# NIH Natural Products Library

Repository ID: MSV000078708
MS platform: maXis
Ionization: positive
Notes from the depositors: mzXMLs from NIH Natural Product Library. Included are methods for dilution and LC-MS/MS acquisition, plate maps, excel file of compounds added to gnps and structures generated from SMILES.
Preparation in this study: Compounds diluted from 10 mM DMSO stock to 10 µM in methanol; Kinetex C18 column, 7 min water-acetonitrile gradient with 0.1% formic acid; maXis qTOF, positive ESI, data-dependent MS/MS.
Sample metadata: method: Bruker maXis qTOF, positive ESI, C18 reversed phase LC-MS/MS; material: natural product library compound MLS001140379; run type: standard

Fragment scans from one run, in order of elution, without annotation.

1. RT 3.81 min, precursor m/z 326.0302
mz,intensity
119.048,7
149.059,15
151.076,4
174.056,8
175.063,7
176.070,100
177.074,17
179.082,4
219.078,4
279.084,4

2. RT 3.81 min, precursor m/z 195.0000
mz,intensity
105.034,64
121.037,39
132.015,36
133.030,37
136.020,37
150.982,47
151.040,58
162.028,60
163.046,37
180.042,100

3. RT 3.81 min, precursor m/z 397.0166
mz,intensity
103.057,38
119.061,39
121.083,39
132.063,55
147.057,85
149.071,44
153.981,39
169.070,58
175.052,100
204.073,61

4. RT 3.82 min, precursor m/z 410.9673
mz,intensity
205.070,62
206.082,51
217.047,63
220.095,100
252.070,27
276.093,30
280.067,31
312.124,27
338.076,30
353.097,43

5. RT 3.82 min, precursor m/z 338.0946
mz,intensity
98.096,42
112.961,36
120.082,46
165.113,52
176.064,49
216.141,100
218.160,59
279.141,51
295.187,54
336.262,48

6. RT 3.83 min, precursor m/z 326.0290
mz,intensity
119.051,5
149.059,14
159.046,4
161.045,3
174.051,7
176.070,100
177.071,14
189.077,4
294.111,8
296.091,4

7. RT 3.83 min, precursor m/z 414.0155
mz,intensity
179.068,11
205.072,16
206.079,11
218.081,9
220.097,100
221.098,11
280.071,9
350.077,12
353.100,20
365.105,9

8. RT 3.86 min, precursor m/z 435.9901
mz,intensity
220.094,100
234.080,23
239.954,23
278.914,25
289.107,24
355.125,19
362.090,26
391.197,24
433.191,25
434.194,19

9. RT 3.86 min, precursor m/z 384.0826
mz,intensity
101.953,44
111.042,48
142.088,78
144.100,86
178.119,52
198.117,44
205.126,100
217.061,49
245.064,45
271.076,48

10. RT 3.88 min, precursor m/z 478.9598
mz,intensity
154.049,100
236.018,35
273.033,40
275.047,52
277.052,38
290.058,36
383.042,35
403.025,32
444.083,40
446.087,76

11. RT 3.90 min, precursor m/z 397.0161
mz,intensity
119.063,26
120.079,24
132.079,23
147.053,90
148.065,27
149.074,30
175.048,100
203.077,69
204.076,99
232.074,25

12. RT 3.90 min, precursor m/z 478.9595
mz,intensity
131.018,31
154.051,100
268.072,35
275.051,35
286.036,31
288.023,36
325.029,47
349.972,33
444.085,51
446.076,30

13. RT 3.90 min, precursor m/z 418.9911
mz,intensity
146.066,25
147.066,23
170.099,100
172.109,31
194.086,23
203.119,57
248.138,42
249.142,41
272.053,38
325.054,22

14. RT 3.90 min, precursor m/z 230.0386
mz,intensity
105.127,24
120.045,18
128.046,34
132.895,30
142.949,29
146.054,17
150.052,23
174.056,100
175.051,25
216.043,51

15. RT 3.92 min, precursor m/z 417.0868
mz,intensity
143.084,42
154.061,26
170.097,89
171.099,29
203.116,100
204.115,23
227.117,23
229.096,21
248.138,51
272.070,31

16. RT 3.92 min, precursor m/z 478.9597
mz,intensity
98.059,77
154.049,100
196.093,47
230.039,50
286.851,49
299.035,48
303.037,50
367.997,60
371.033,57
444.087,90

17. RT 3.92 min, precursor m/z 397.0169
mz,intensity
120.080,23
132.063,12
147.055,100
149.072,31
173.983,14
175.051,51
176.053,24
203.078,43
204.075,43
232.058,18

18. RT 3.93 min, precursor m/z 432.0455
mz,intensity
131.002,67
159.128,79
170.998,79
178.996,71
186.052,74
208.910,100
233.082,81
272.040,71
313.976,72
334.057,81

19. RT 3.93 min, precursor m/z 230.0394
mz,intensity
120.043,16
128.048,22
144.045,15
146.061,15
153.951,15
156.047,32
167.055,14
169.093,12
174.053,100
174.096,17

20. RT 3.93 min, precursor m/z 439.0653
mz,intensity
142.183,51
175.054,51
193.036,53
225.098,100
236.048,49
243.102,56
254.104,61
282.121,89
293.039,53
352.392,53

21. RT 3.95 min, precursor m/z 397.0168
mz,intensity
119.063,31
120.081,54
146.058,20
147.055,100
149.072,36
175.050,65
176.050,19
203.080,38
204.076,92
232.070,16

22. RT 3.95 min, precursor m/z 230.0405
mz,intensity
108.950,17
109.100,16
130.063,22
146.056,21
158.110,22
174.054,100
176.064,16
181.951,13
204.933,18
212.910,18

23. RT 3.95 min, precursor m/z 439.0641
mz,intensity
177.114,32
193.055,38
220.064,31
225.103,33
234.044,45
238.993,46
243.112,32
282.120,100
285.034,29
353.009,39

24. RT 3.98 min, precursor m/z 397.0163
mz,intensity
120.080,42
146.059,36
147.054,79
148.057,54
149.074,44
175.051,100
266.154,34
278.951,40
298.083,33
394.135,39

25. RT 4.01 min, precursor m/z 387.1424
mz,intensity
96.944,12
99.028,21
119.927,13
149.023,18
178.116,53
179.028,13
198.963,12
205.130,100
222.970,12
266.956,14

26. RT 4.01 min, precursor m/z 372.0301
mz,intensity
119.094,26
129.999,26
130.067,31
132.038,25
132.077,59
158.062,25
187.085,100
203.082,77
215.081,31
257.089,55

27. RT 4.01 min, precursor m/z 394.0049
mz,intensity
120.066,56
172.036,43
172.063,47
192.058,43
197.981,56
280.889,41
297.073,100
318.165,44
351.131,42
366.138,48

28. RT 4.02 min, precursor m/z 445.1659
mz,intensity
105.070,55
112.079,50
151.021,60
183.148,100
201.916,60
209.054,51
211.142,42
268.060,46
276.090,45
339.969,51

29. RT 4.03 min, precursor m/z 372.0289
mz,intensity
113.056,30
113.970,27
130.067,41
132.080,69
184.075,26
187.084,88
189.096,24
203.081,100
215.078,45
257.093,50

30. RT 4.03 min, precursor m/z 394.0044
mz,intensity
120.093,100
152.061,100
243.103,82
253.844,90
289.091,65
297.081,76
308.142,67
333.149,88
354.091,96
363.971,94

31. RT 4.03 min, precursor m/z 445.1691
mz,intensity
101.949,50
112.074,100
126.096,50
183.146,94
211.142,87
221.161,50
279.197,57
319.068,52
324.229,56
330.393,67

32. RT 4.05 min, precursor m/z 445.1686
mz,intensity
105.069,25
112.075,100
112.095,24
161.070,27
161.097,24
240.108,28
323.158,25
341.932,27
352.988,26
443.161,30

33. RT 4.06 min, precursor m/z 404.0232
mz,intensity
163.066,37
209.068,33
223.092,32
242.055,33
249.773,44
251.071,83
262.098,35
279.070,34
336.123,100
337.124,56

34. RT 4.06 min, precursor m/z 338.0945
mz,intensity
96.076,63
120.077,72
147.085,67
173.095,81
191.103,93
216.146,72
217.145,79
219.161,68
248.928,89
309.366,100

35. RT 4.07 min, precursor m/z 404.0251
mz,intensity
99.068,43
221.059,23
223.074,27
251.069,100
252.073,26
279.063,31
280.056,21
336.126,55
337.124,20
364.142,19

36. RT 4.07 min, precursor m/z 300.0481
mz,intensity
126.826,26
136.103,25
144.082,63
157.071,49
251.860,25
256.098,100
257.103,24
269.100,57
271.121,35
272.123,41

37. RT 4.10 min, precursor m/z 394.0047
mz,intensity
131.102,79
137.015,96
149.066,82
186.908,89
199.106,82
207.927,89
245.085,80
297.079,100
311.013,79
356.090,91

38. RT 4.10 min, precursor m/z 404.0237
mz,intensity
99.065,27
143.084,30
195.079,37
199.151,29
223.080,29
251.071,48
290.079,42
331.200,29
336.126,100
337.120,34

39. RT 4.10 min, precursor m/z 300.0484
mz,intensity
127.075,57
142.069,50
155.084,47
185.062,46
205.133,47
224.998,50
255.089,66
256.103,100
257.104,51
271.133,50

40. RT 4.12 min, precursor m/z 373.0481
mz,intensity
130.065,48
132.082,42
187.086,100
203.076,49
217.085,74
257.101,45
258.097,38
300.156,76
328.153,54
329.159,33

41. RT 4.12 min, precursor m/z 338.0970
mz,intensity
96.081,70
98.102,38
105.030,38
120.080,44
141.068,38
147.095,39
200.144,100
202.148,44
216.143,55
246.150,39

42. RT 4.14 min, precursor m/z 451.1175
mz,intensity
103.051,15
112.076,100
113.082,14
120.080,62
146.094,14
155.117,28
183.111,18
184.111,12
187.092,11
304.195,24

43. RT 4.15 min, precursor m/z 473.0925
mz,intensity
133.991,88
221.892,79
279.034,100
321.051,93
325.182,77
363.948,71
367.160,95
388.137,77
389.149,71
414.184,71

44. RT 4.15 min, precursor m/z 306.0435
mz,intensity
114.951,55
119.060,100
121.075,85
147.052,97
153.954,48
171.092,42
175.054,97
185.016,48
195.041,39
249.154,41

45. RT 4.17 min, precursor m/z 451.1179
mz,intensity
96.017,26
112.074,94
113.081,23
120.078,54
128.059,22
155.084,22
155.115,42
183.113,100
261.093,22
304.192,52

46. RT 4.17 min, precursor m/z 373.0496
mz,intensity
98.037,42
125.048,39
144.107,38
145.024,36
187.075,61
189.095,59
217.087,54
258.105,38
300.154,41
328.149,100

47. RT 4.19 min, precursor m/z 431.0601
mz,intensity
188.072,74
204.122,70
213.102,64
214.099,64
225.037,73
231.106,66
256.102,100
272.031,61
343.169,80
345.056,63

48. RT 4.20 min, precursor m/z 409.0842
mz,intensity
160.078,27
189.108,29
191.112,38
217.097,100
218.100,29
219.114,42
234.123,55
246.118,39
266.092,25
288.135,35

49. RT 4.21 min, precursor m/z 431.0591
mz,intensity
134.975,94
159.103,100
213.098,87
256.108,90
257.108,88
258.102,87
265.096,88
286.076,88
305.096,87
370.991,92

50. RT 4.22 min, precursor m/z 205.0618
mz,intensity
95.060,31
116.064,36
131.050,56
132.043,14
133.053,41
142.837,6
147.040,100
160.023,13
176.037,43
203.028,38

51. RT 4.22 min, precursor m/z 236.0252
mz,intensity
98.060,100
99.067,44
145.067,48
146.994,33
155.064,38
175.130,57
183.132,40
229.077,60
230.080,52
231.093,36

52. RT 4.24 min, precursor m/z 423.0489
mz,intensity
107.062,30
119.059,33
120.045,28
121.075,35
149.068,46
150.078,14
218.055,11
231.064,10
367.128,100
368.133,28

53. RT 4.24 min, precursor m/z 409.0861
mz,intensity
122.096,25
160.076,32
189.103,44
191.118,65
217.097,91
234.123,100
235.107,22
236.111,28
246.122,61
288.135,47

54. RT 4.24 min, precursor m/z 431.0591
mz,intensity
213.097,100
214.096,22
224.092,19
227.201,23
256.105,32
257.109,20
258.111,22
263.097,19
297.794,20
397.870,20

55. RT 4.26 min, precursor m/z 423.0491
mz,intensity
107.060,39
108.043,21
119.060,58
120.045,21
121.076,34
149.069,43
219.064,31
231.064,15
367.129,100
368.133,18

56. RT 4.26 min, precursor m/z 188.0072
mz,intensity
101.039,10
128.049,100
129.043,19
129.062,20
141.065,17
146.061,32
184.873,16

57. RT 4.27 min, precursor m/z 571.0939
mz,intensity
129.104,34
142.072,40
202.145,42
317.874,32
318.925,33
423.041,40
429.059,100
478.005,39
511.058,34
569.270,42

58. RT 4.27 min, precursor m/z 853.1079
mz,intensity
109.987,20
128.966,16
356.052,16
425.874,12
429.455,16
431.204,100
465.224,13
475.801,13
571.271,26
572.718,13

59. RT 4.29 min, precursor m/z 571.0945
mz,intensity
104.068,71
145.072,95
192.942,79
223.038,84
231.215,74
287.023,72
337.131,72
455.450,100
524.723,89
568.880,90

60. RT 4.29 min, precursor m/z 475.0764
mz,intensity
198.121,64
243.086,48
285.101,48
322.115,54
347.070,43
349.119,41
359.033,56
360.127,47
388.155,100
388.162,45

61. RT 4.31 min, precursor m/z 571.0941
mz,intensity
133.028,58
176.093,56
324.118,57
386.992,81
396.858,61
411.223,100
537.174,71
537.640,48
564.729,45
569.327,47

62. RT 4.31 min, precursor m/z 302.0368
mz,intensity
127.963,12
134.949,13
144.054,13
152.958,13
175.040,14
175.073,24
203.068,100
204.071,39
217.083,26
245.081,13

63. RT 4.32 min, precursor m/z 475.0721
mz,intensity
155.059,16
273.069,20
288.088,19
303.110,100
321.121,31
322.126,17
331.102,28
360.136,21
388.161,50
389.167,27

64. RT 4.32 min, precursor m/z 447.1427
mz,intensity
135.083,100
138.833,61
161.201,66
184.843,59
268.983,71
286.868,71
295.057,71
312.940,73
330.379,68
357.887,75

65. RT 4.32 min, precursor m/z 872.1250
mz,intensity
179.050,8
223.193,8
262.127,7
324.122,100
325.120,33
326.130,14
390.898,7
475.510,8
554.813,7
712.635,7

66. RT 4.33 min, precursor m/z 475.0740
mz,intensity
155.056,27
276.102,13
288.092,31
303.112,45
304.113,16
321.124,32
349.115,21
360.134,26
388.166,100
389.160,27

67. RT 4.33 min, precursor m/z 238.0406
mz,intensity
100.076,40
102.091,29
128.107,45
145.132,20
155.061,100
216.070,24
217.076,20
218.081,23
229.074,37
230.081,23

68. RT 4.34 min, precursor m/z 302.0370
mz,intensity
132.059,9
144.825,10
155.059,10
166.136,11
175.071,20
202.074,9
203.000,10
203.070,100
204.071,23
217.093,12

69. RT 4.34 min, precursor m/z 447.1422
mz,intensity
153.103,85
157.064,73
165.065,89
183.153,87
269.084,89
270.084,100
378.989,71
387.117,75
445.233,98
445.284,79

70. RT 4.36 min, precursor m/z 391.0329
mz,intensity
142.079,4
184.090,5
213.089,8
214.092,5
241.085,100
242.091,17
243.093,4
255.101,22
256.105,9
283.095,21

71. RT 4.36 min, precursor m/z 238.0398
mz,intensity
98.995,49
102.090,57
128.108,100
143.079,51
152.053,51
153.063,54
155.061,50
175.075,50
202.859,55
217.165,51

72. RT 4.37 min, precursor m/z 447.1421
mz,intensity
174.062,100
189.083,77
215.924,75
239.939,65
284.057,98
291.009,82
306.896,72
402.936,65
429.178,65
445.179,67

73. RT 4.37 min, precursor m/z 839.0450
mz,intensity
228.066,18
262.020,17
371.003,34
390.855,20
411.131,19
412.125,21
429.137,29
431.156,100
432.160,29
448.165,17

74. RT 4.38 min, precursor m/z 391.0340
mz,intensity
153.063,6
196.086,4
213.091,21
241.085,100
242.088,19
255.102,21
256.104,5
283.095,13
284.094,6
305.082,4

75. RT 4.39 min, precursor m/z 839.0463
mz,intensity
159.088,11
205.167,11
268.091,28
381.166,10
398.156,11
409.171,16
411.132,11
431.153,100
432.157,34
455.861,11

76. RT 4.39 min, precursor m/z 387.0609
mz,intensity
96.079,24
125.082,43
127.086,39
201.088,52
231.100,100
283.098,27
314.174,38
315.173,23
342.169,84
370.167,30

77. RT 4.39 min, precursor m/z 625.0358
mz,intensity
133.081,53
187.098,63
283.121,50
322.883,42
324.123,100
325.136,44
409.174,53
410.177,44
592.930,49
622.335,45

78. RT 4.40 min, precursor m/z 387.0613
mz,intensity
96.081,34
112.075,29
127.085,58
145.101,75
201.091,84
231.100,95
232.105,51
272.128,33
314.173,89
342.169,100

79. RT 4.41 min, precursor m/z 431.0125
mz,intensity
150.021,40
179.122,36
215.184,35
257.106,100
268.088,36
274.888,38
275.122,63
285.103,38
342.165,95
365.134,34

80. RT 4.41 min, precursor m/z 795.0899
mz,intensity
407.164,4
409.173,100
410.174,25
411.170,3
413.146,11

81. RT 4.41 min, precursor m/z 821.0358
mz,intensity
184.792,22
226.769,21
330.886,19
356.902,20
409.169,100
410.174,81
413.143,33
414.155,34
461.831,23
563.028,22

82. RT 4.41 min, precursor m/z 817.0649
mz,intensity
149.076,24
356.826,20
401.802,21
409.173,100
410.171,74
413.158,28
429.142,26
457.985,20
490.055,19
512.022,22

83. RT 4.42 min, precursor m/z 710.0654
mz,intensity
173.129,21
261.190,18
324.119,94
325.121,24
340.696,19
409.177,100
409.249,22
410.181,39
463.668,18
584.081,19

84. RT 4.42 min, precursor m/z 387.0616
mz,intensity
127.086,33
141.103,20
145.102,29
161.058,22
201.090,62
203.106,21
231.100,100
314.173,34
342.168,50
343.171,19

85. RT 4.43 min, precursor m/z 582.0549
mz,intensity
158.998,31
203.083,42
236.089,72
254.061,53
258.088,42
395.115,100
423.012,35
438.120,67
495.178,70
496.178,73

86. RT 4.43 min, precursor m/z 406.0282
mz,intensity
100.931,55
149.071,71
200.065,67
203.069,58
203.103,76
204.094,56
264.255,62
272.136,60
297.042,100
333.063,69

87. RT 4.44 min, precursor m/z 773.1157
mz,intensity
231.107,13
232.104,15
300.121,29
314.172,17
318.691,14
342.169,49
370.188,29
387.190,100
388.195,31
411.179,18

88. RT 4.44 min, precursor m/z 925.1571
mz,intensity
157.129,6
409.169,16
439.230,100
440.234,28
441.241,12
539.284,84
540.287,23
789.985,12
922.008,28
923.028,12

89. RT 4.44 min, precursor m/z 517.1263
mz,intensity
112.076,66
113.075,30
121.064,71
183.110,31
209.130,66
210.132,24
280.169,28
320.198,100
417.246,54
418.256,34

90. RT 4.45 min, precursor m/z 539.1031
mz,intensity
230.129,3
342.181,11
421.218,3
439.230,100
440.233,41

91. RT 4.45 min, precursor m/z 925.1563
mz,intensity
409.169,3
439.230,100
440.233,25
441.238,5
539.282,78
540.285,35
541.287,5
922.009,8
923.011,4

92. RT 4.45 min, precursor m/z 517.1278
mz,intensity
112.076,100
121.064,84
155.115,24
183.111,83
209.125,34
280.164,17
320.195,50
321.202,25
417.249,76
418.253,29

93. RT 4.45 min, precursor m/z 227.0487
mz,intensity
101.953,29
126.031,27
138.965,33
163.939,30
171.037,34
179.060,100
180.066,20
184.107,23
186.044,23
207.050,29

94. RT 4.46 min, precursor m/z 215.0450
mz,intensity
100.076,26
102.092,17
126.990,15
128.037,14
128.107,100
130.065,14
155.069,15
157.088,15
170.063,20
190.061,16

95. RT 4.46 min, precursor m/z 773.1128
mz,intensity
127.085,7
231.103,7
300.123,7
314.173,12
342.168,31
343.172,8
344.177,7
370.163,23
387.191,100
388.193,31

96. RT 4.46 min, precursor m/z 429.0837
mz,intensity
204.059,16
257.107,100
258.106,23
275.117,21
285.107,36
303.108,27
314.124,26
315.084,18
342.160,60
425.135,19

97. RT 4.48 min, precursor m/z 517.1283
mz,intensity
112.076,81
121.064,86
122.069,18
155.120,17
183.112,27
209.127,60
280.164,22
320.195,100
321.200,33
417.246,76

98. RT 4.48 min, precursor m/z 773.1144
mz,intensity
127.088,16
342.169,41
343.170,30
344.180,15
370.167,19
371.165,18
387.189,100
388.195,37
409.171,45
410.178,30

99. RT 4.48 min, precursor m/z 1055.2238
mz,intensity
303.873,3
409.172,8
439.122,3
439.228,88
440.233,32
441.238,7
539.284,100
539.964,4
540.288,35
541.289,10

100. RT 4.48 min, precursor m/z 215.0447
mz,intensity
100.073,100
101.071,44
102.092,49
113.032,39
128.109,47
146.148,45
187.112,48
189.080,44
190.885,47
210.099,48
